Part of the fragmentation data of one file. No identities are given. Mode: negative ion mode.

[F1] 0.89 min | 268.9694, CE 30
115.0009 | 999; 71.0116 | 334; 144.9787 | 31; 96.8617 | 22; 198.9906 | 21

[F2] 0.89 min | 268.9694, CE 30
115.0008 | 999; 71.0115 | 357

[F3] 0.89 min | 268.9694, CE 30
115.0008 | 999; 71.0117 | 333

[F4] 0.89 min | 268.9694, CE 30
115.0010 | 999; 96.8606 | 561

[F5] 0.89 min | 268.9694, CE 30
115.0011 | 999; 71.0115 | 311

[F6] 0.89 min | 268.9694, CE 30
115.0007 | 999; 96.8587 | 610

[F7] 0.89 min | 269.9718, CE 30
115.0009 | 999; 116.0041 | 930; 71.0114 | 405; 72.0150 | 255; 96.8634 | 189

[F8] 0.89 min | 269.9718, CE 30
115.0010 | 999; 116.0042 | 930; 71.0116 | 408; 96.8593 | 388

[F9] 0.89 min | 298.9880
231.0130 | 999; 268.9694 | 418; 173.0068 | 394; 252.9950 | 264; 214.9267 | 134; 232.0152 | 72; 129.0163 | 52; 133.0112 | 40; 269.9718 | 23

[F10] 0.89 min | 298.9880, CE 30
252.9818 | 999

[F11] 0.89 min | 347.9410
231.0130 | 999; 268.9694 | 418; 252.9950 | 264; 214.9267 | 134; 232.0152 | 72; 314.9658 | 47; 269.9718 | 23

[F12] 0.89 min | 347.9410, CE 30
72.5753 | 999; 96.8627 | 887
